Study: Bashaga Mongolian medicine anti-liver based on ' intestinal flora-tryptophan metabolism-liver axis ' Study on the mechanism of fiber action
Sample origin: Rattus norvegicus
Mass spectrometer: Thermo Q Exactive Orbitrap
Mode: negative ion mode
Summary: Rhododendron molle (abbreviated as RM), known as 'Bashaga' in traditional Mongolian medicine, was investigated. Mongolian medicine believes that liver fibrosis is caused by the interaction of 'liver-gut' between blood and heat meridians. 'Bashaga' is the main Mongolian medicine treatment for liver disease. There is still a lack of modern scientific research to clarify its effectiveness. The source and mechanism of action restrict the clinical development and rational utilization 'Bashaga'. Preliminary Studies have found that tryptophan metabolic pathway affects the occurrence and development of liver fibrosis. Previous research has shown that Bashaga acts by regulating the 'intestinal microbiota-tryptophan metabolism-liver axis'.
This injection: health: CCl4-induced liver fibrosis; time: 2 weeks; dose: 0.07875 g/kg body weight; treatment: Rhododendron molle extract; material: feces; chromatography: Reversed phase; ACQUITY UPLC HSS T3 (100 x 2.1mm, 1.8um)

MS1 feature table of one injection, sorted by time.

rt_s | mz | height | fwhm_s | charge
417 | 104.9267 | 5.8e4 | 15 | -
417 | 127.8690 | 5.7e4 | 17 | -
417 | 510.3567 | 5.5e4 | 6 | -
417 | 961.5983 | 4.9e4 | 13 | -
417 | 176.8360 | 4.7e4 | 11 | -
417 | 212.9872 | 4.4e4 | 19 | -
417 | 257.2121 | 4.2e4 | 13 | -
417 | 365.2696 | 4.2e4 | 9 | -
417 | 491.3744 | 4.2e4 | 13 | -
417 | 297.8271 | 3.9e4 | 9 | -
417 | 123.8934 | 3.6e4 | 11 | -
417 | 184.9014 | 3.0e4 | 13 | -
419 | 209.9484 | 5.2e5 | 15 | -
419 | 245.8945 | 3.7e5 | 17 | -
419 | 197.8890 | 1.9e5 | 65 | -
419 | 257.8189 | 1.8e5 | 19 | -
419 | 467.3375 | 1.7e5 | 9 | -
419 | 188.8938 | 1.6e5 | 48 | -
419 | 153.8989 | 1.5e5 | 54 | -
419 | 490.3533 | 1.5e5 | 9 | -
419 | 180.9181 | 1.4e5 | 48 | -
419 | 103.9189 | 1.4e5 | 22 | -
419 | 224.8265 | 1.3e5 | 19 | -
419 | 494.3570 | 1.3e5 | 15 | -
419 | 224.8706 | 1.2e5 | 54 | -
419 | 163.9278 | 1.2e5 | 50 | -
419 | 207.8361 | 1.2e5 | 19 | -
419 | 243.1962 | 1.0e5 | 11 | -
419 | 239.9032 | 1.0e5 | 22 | -
419 | 509.2944 | 9.9e4 | 17 | -
419 | 149.9120 | 8.9e4 | 19 | -
419 | 211.9460 | 8.9e4 | 11 | -
419 | 125.8719 | 8.7e4 | 19 | -
419 | 146.9223 | 6.9e4 | 50 | -
419 | 443.2797 | 6.1e4 | 15 | -
419 | 488.3103 | 5.9e4 | 17 | -
419 | 128.8768 | 5.9e4 | 15 | -
419 | 247.8922 | 5.7e4 | 11 | -
419 | 193.9100 | 5.7e4 | 11 | -
419 | 215.8681 | 5.5e4 | 15 | -
419 | 226.8689 | 5.3e4 | 17 | -
419 | 427.2847 | 5.3e4 | 15 | -
419 | 259.9337 | 5.2e4 | 13 | -
419 | 325.2018 | 4.8e4 | 17 | -
419 | 112.9979 | 4.6e4 | 17 | -
419 | 645.4939 | 4.6e4 | 9 | -
419 | 308.8637 | 4.2e4 | 13 | -
419 | 129.0545 | 4.1e4 | 22 | -
419 | 182.8958 | 3.7e4 | 17 | -
419 | 146.0236 | 3.4e4 | 15 | -
419 | 264.7663 | 2.9e4 | 17 | -
422 | 473.3634 | 4.5e5 | 6 | -
422 | 501.3223 | 3.1e5 | 23 | 1
422 | 225.9261 | 2.7e5 | 77 | -
422 | 249.1493 | 2.6e5 | 6 | -
422 | 517.3163 | 2.4e5 | 11 | 1
422 | 606.1917 | 2.3e5 | 6 | -
422 | 604.1939 | 2.2e5 | 9 | -
422 | 323.2226 | 2.1e5 | 9 | -
422 | 237.2220 | 1.9e5 | 9 | -
422 | 263.1652 | 1.7e5 | 6 | -
422 | 222.8736 | 1.5e5 | 52 | -
422 | 568.2183 | 1.5e5 | 11 | -
422 | 158.9775 | 1.3e5 | 52 | -
422 | 222.8294 | 1.2e5 | 22 | -
422 | 144.9223 | 1.1e5 | 24 | -
422 | 205.8390 | 9.7e4 | 19 | -
422 | 614.3303 | 8.5e4 | 6 | -
422 | 723.3798 | 8.5e4 | 13 | -
422 | 213.8825 | 7.7e4 | 19 | -
422 | 240.9018 | 7.4e4 | 15 | -
422 | 343.2488 | 7.1e4 | 11 | -
422 | 677.3356 | 7.1e4 | 9 | -
422 | 100.9322 | 7.1e4 | 17 | -
422 | 643.4706 | 6.2e4 | 24 | -
422 | 525.3792 | 4.6e4 | 13 | -
422 | 209.0661 | 4.5e4 | 37 | -
422 | 118.9256 | 4.1e4 | 15 | -
422 | 383.3530 | 4.1e4 | 17 | -
422 | 178.8331 | 4.0e4 | 15 | -
422 | 361.2054 | 3.8e4 | 13 | -
422 | 209.8331 | 3.8e4 | 30 | -
422 | 388.8739 | 3.8e4 | 19 | -
422 | 148.9178 | 3.5e4 | 15 | -
422 | 159.8857 | 3.5e4 | 24 | -
422 | 275.9060 | 3.4e4 | 9 | -
422 | 122.0235 | 3.3e4 | 39 | -
424 | 564.3311 | 4.1e5 | 11 | 1
424 | 549.3442 | 1.6e5 | 9 | -
424 | 475.3065 | 1.5e5 | 17 | 1
424 | 391.2160 | 1.4e5 | 9 | -
424 | 201.8013 | 1.4e5 | 17 | -
424 | 489.3589 | 8.3e4 | 11 | -
424 | 193.8148 | 8.1e4 | 13 | -
424 | 242.9432 | 8.0e4 | 60 | -
424 | 359.2244 | 8.0e4 | 22 | -
424 | 333.2071 | 8.0e4 | 9 | -
424 | 155.8645 | 7.2e4 | 9 | -
424 | 114.9328 | 6.8e4 | 39 | -
424 | 170.8699 | 5.8e4 | 62 | -
424 | 192.9280 | 5.7e4 | 13 | -
424 | 134.8741 | 5.4e4 | 15 | -
424 | 218.8759 | 5.3e4 | 17 | -
424 | 226.8235 | 4.7e4 | 15 | -
424 | 175.9586 | 4.7e4 | 19 | -
426 | 526.3149 | 3.1e5 | 11 | -
426 | 495.3329 | 2.8e5 | 25 | -
426 | 429.3008 | 1.3e5 | 9 | -
426 | 451.3069 | 9.7e4 | 15 | -
426 | 341.2333 | 7.3e4 | 11 | -
426 | 320.1898 | 6.2e4 | 11 | -
426 | 177.8439 | 4.8e4 | 9 | -
426 | 498.2969 | 4.0e4 | 24 | -
426 | 623.4522 | 3.8e4 | 15 | -
428 | 309.2071 | 2.2e5 | 9 | -
428 | 347.2228 | 1.7e5 | 9 | -
428 | 523.3637 | 8.4e4 | 48 | -
430 | 455.3165 | 2.7e5 | 6 | -
432 | 878.6199 | 5.6e5 | 8 | -
432 | 489.2158 | 5.0e5 | 8 | -
432 | 459.3113 | 4.4e5 | 15 | -
432 | 231.9311 | 4.2e5 | 13 | -
432 | 311.1687 | 2.8e5 | 15 | -
432 | 425.2909 | 1.9e5 | 36 | -
432 | 553.3150 | 1.8e5 | 17 | -
432 | 321.2101 | 1.5e5 | 15 | -
434 | 441.0577 | 4.5e5 | 10 | -
434 | 425.2582 | 4.0e5 | 12 | -
434 | 381.2314 | 2.6e5 | 10 | -
434 | 497.2936 | 2.6e5 | 15 | -
434 | 479.3370 | 2.5e5 | 19 | -
434 | 390.1138 | 2.5e5 | 10 | -
434 | 453.3218 | 2.2e5 | 12 | -
434 | 505.3168 | 1.7e5 | 15 | -
436 | 121.0281 | 5.3e5 | 12 | -
436 | 187.9408 | 4.7e5 | 12 | -
436 | 126.9037 | 4.3e5 | 12 | -
436 | 532.2123 | 3.4e5 | 12 | 1
436 | 401.2694 | 2.3e5 | 13 | -
436 | 377.2005 | 2.0e5 | 10 | -
436 | 900.4919 | 1.7e5 | 12 | -
436 | 465.2182 | 1.7e5 | 12 | -
436 | 493.2945 | 1.4e5 | 17 | -
438 | 481.1812 | 3.8e5 | 12 | -
438 | 508.2001 | 3.3e5 | 14 | -
438 | 873.4720 | 2.5e5 | 12 | -
440 | 457.2570 | 5.6e5 | 6 | -
440 | 435.2748 | 5.2e5 | 8 | -
440 | 516.1498 | 4.8e5 | 9 | -
440 | 552.1269 | 3.9e5 | 17 | -
440 | 483.3115 | 3.8e5 | 8 | -
440 | 554.1233 | 3.6e5 | 17 | -
440 | 518.1467 | 3.4e5 | 11 | 1
440 | 527.2600 | 3.2e5 | 17 | -
440 | 559.1971 | 2.4e5 | 9 | -
440 | 293.2119 | 1.7e5 | 6 | -
440 | 145.8610 | 1.7e5 | 43 | -
440 | 477.3222 | 1.5e5 | 82 | -
440 | 539.2164 | 1.3e5 | 11 | -
440 | 277.1807 | 1.2e5 | 6 | -
443 | 487.3430 | 4.9e5 | 11 | -
443 | 479.3741 | 3.1e5 | 32 | 1
443 | 199.8492 | 2.7e5 | 56 | -
443 | 542.3694 | 1.4e5 | 15 | 1
443 | 159.8776 | 9.0e4 | 35 | -
443 | 126.8797 | 8.9e4 | 69 | -
443 | 222.8737 | 8.3e4 | 52 | -
443 | 294.1825 | 7.4e4 | 6 | -
445 | 422.2675 | 2.1e5 | 9 | -
445 | 176.9612 | 1.6e5 | 30 | -
445 | 171.8333 | 9.5e4 | 15 | -
445 | 171.0191 | 9.0e4 | 156 | -
445 | 421.2956 | 6.0e4 | 13 | -
445 | 635.4154 | 5.8e4 | 9 | -
445 | 198.8524 | 4.6e4 | 22 | -
445 | 481.2965 | 4.5e4 | 41 | -
445 | 111.0186 | 4.2e4 | 13 | -
445 | 159.8858 | 4.1e4 | 15 | -
447 | 443.3488 | 1.9e5 | 11 | -
447 | 639.4469 | 1.2e5 | 15 | -
447 | 393.2661 | 1.2e5 | 11 | -
447 | 509.2957 | 1.1e5 | 11 | -
447 | 511.3632 | 8.4e4 | 11 | -
447 | 341.2332 | 7.8e4 | 9 | -
447 | 627.4832 | 6.6e4 | 11 | -
447 | 473.2908 | 4.9e4 | 37 | -
447 | 537.3435 | 3.9e4 | 15 | -
449 | 309.2070 | 4.2e5 | 13 | -
449 | 585.2739 | 3.9e5 | 7 | -
449 | 458.3366 | 3.3e5 | 13 | -
449 | 637.2276 | 2.9e5 | 7 | -
449 | 591.2916 | 2.6e5 | 9 | -
449 | 293.2486 | 2.2e5 | 11 | -
449 | 574.2154 | 2.2e5 | 9 | -
449 | 170.8832 | 2.2e5 | 33 | -
449 | 669.2336 | 1.9e5 | 7 | -
449 | 539.2778 | 1.9e5 | 9 | -
449 | 191.8542 | 1.8e5 | 35 | -
449 | 523.3636 | 1.6e5 | 37 | -
449 | 153.8989 | 1.6e5 | 35 | -
